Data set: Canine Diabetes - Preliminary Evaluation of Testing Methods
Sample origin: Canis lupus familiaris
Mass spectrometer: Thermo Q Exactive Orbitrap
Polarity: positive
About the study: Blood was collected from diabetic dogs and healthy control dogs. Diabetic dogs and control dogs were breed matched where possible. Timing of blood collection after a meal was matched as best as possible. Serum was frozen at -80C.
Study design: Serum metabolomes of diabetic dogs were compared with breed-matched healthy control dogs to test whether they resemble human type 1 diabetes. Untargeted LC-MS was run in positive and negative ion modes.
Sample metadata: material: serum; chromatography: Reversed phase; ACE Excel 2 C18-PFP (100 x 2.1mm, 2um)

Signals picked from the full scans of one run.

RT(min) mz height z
0.20 167.143 2.1e5 -
0.20 104.034 1.7e5 -
0.21 99.044 1.1e6 -
0.21 153.127 4.6e5 -
0.21 155.070 2.3e5 -
0.21 125.060 6.4e5 -
0.21 108.536 6.3e5 -
0.21 111.044 4.9e5 -
0.21 185.117 2.6e5 -
0.21 127.039 2.3e5 -
0.21 121.101 1.7e5 -
0.21 167.106 2.6e5 -
0.22 145.122 1.9e5 -
0.22 123.080 2.6e5 -
0.22 109.065 2.2e5 -
0.22 159.101 2.1e5 -
0.23 100.039 3.4e5 -
0.24 141.055 2.2e5 -
0.25 131.106 2.2e5 -
0.26 199.169 3.4e5 1
0.26 119.081 1.4e6 -
0.26 169.122 3.9e5 -
0.27 97.028 6.6e5 -
0.27 115.039 4.6e5 -
0.27 169.086 1.7e5 -
0.27 102.091 6.6e5 -
0.27 177.979 3.7e5 -
0.27 161.969 2.0e5 -
0.28 129.055 7.0e5 -
0.28 103.039 2.9e5 -
0.28 123.044 2.7e5 -
0.30 130.050 2.0e5 -
0.34 116.053 2.2e5 -
0.35 89.035 2.2e5 -
0.35 135.945 2.1e5 -
0.35 113.023 1.9e5 -
0.40 171.148 1.8e5 -
0.51 139.982 8.1e5 -
0.56 157.974 3.2e5 -
0.56 118.943 8.9e5 -
0.57 136.953 6.1e5 -
0.57 139.963 4.3e5 -
0.58 152.997 5.3e5 -
0.58 116.966 2.5e5 -
0.58 134.987 7.4e5 -
0.58 166.029 2.1e5 -
0.59 143.039 6.9e5 -
0.59 106.992 6.6e5 -
0.59 97.008 4.6e5 -
0.59 161.050 3.2e5 -
0.59 198.000 2.0e5 -
0.59 125.002 7.0e5 -
0.59 184.969 2.0e5 -
0.59 138.034 3.8e5 -
0.59 100.029 1.7e5 -
0.60 176.013 6.0e5 -
0.60 102.013 4.6e5 -
0.60 91.542 2.9e5 -
0.60 79.520 2.2e5 -
0.60 172.018 2.0e5 -
0.60 148.027 2.0e5 -
0.60 174.984 1.8e5 -
0.60 146.030 1.1e6 -
0.60 83.536 3.9e5 -
0.60 144.992 1.7e5 -
0.60 169.045 6.0e5 1
0.60 86.993 5.9e5 -
0.60 122.019 5.7e5 -
0.60 100.033 5.7e5 -
0.60 150.014 5.3e5 -
0.60 132.998 4.6e5 1
0.60 151.949 3.9e5 -
0.60 83.037 2.7e5 -
0.60 100.024 2.3e5 -
0.60 118.984 2.3e5 -
0.60 123.014 2.1e5 -
0.60 192.976 2.0e5 -
0.60 126.998 1.9e5 -
0.60 174.024 1.9e5 -
0.61 162.007 9.4e5 -
0.61 120.981 8.1e5 -
0.61 148.976 7.7e5 -
0.61 149.953 7.1e5 -
0.61 156.014 3.8e5 1
0.61 167.963 3.7e5 -
0.61 94.045 3.6e5 -
0.61 153.948 2.7e5 -
0.61 132.003 2.3e5 -
0.61 169.960 2.3e5 -
0.61 89.107 2.2e5 -
0.61 101.528 2.2e5 -
0.61 99.003 1.9e5 -
0.61 116.070 5.0e5 -
0.61 190.979 3.2e5 -
0.61 133.097 1.0e6 1
0.62 130.086 1.2e6 1
0.62 170.957 7.1e5 -
0.62 193.973 2.9e5 -
0.62 236.906 1.9e5 -
0.63 356.908 7.8e5 1
0.63 196.961 7.7e5 -
0.63 204.957 5.9e5 1
0.63 272.944 5.5e5 1
0.63 168.966 3.7e5 -
0.63 492.883 3.3e5 -
0.63 340.931 2.8e5 -
0.63 134.966 2.2e5 -
0.63 304.894 1.9e5 -
0.63 224.955 1.8e5 -
0.63 424.896 6.5e5 1
0.63 156.948 3.7e5 -
0.63 156.042 3.7e5 -
0.63 628.858 2.5e5 -
0.63 560.871 2.2e5 -
0.63 696.845 1.8e5 -
0.63 408.918 1.8e5 -
0.63 224.935 1.8e5 -
0.63 177.088 1.7e5 -
0.63 118.972 1.7e5 -
0.64 181.120 2.1e5 -
0.64 207.135 2.8e5 -
0.64 96.042 1.8e5 -
0.64 181.083 5.5e5 -
0.64 157.047 2.6e5 -
0.64 124.073 1.8e5 -
0.64 163.072 1.8e5 -
0.64 153.052 8.6e5 -
0.64 179.104 6.4e5 1
0.64 771.351 2.8e5 -
0.64 805.346 2.6e5 2
0.64 155.031 2.1e5 -
0.64 125.032 2.0e5 -
0.65 872.832 6.8e5 1
0.65 179.068 5.1e5 1
0.65 940.819 4.6e5 -
0.65 642.862 3.6e5 1
0.65 110.021 2.5e5 -
0.65 532.894 2.1e5 -
0.65 600.881 1.2e6 1
0.65 446.887 1.2e6 1
0.65 736.856 9.9e5 1
0.65 151.073 8.8e5 -
0.65 804.844 8.7e5 1
0.65 165.088 8.5e5 -
0.65 83.022 7.9e5 -
0.65 139.036 6.8e5 -
0.65 137.057 5.7e5 1
0.65 160.968 5.4e5 -
0.65 514.874 5.2e5 1
0.65 703.365 4.0e5 -
0.65 710.850 3.7e5 -
0.65 608.869 3.5e5 -
0.65 669.370 3.5e5 2
0.65 195.099 3.4e5 -
0.65 676.856 3.4e5 1
0.65 635.377 3.3e5 -
0.65 132.987 3.2e5 -
0.65 718.836 3.1e5 -
0.65 737.358 3.0e5 2
0.65 744.843 2.8e5 -
0.65 778.837 2.7e5 -
0.65 786.823 2.5e5 -
0.65 812.830 2.2e5 -
0.65 839.339 2.1e5 -
0.65 873.331 2.1e5 -
0.65 209.115 2.0e5 -
0.65 854.811 2.0e5 -
0.65 975.315 2.0e5 2
0.65 121.037 1.8e5 -
0.65 880.819 1.7e5 -
0.65 193.120 4.8e5 -
0.65 165.052 4.3e5 -
0.65 582.861 4.2e5 -
0.65 105.042 4.1e5 -
0.65 650.849 3.3e5 -
0.65 601.382 2.5e5 2
0.65 207.099 2.4e5 -
0.65 258.899 2.2e5 -
0.65 531.012 1.8e5 -
0.65 135.003 1.7e5 -
0.65 108.949 1.7e5 -
0.65 125.021 1.7e5 -
0.66 828.808 8.3e5 -
0.66 896.796 5.7e5 -
0.66 697.849 5.4e5 -
0.66 595.867 4.9e5 -
0.66 629.860 4.8e5 -
0.66 123.041 4.1e5 -
0.66 964.783 3.9e5 -
0.66 731.843 3.2e5 -
0.66 561.872 2.6e5 -
0.66 765.836 2.3e5 -
0.66 799.830 2.3e5 -
0.66 898.795 2.3e5 -
0.66 181.046 1.9e5 -
0.66 760.821 1.2e6 -
0.66 490.868 9.3e5 -
0.66 558.856 7.1e5 -
0.66 626.843 6.5e5 -
0.66 167.067 6.4e5 1
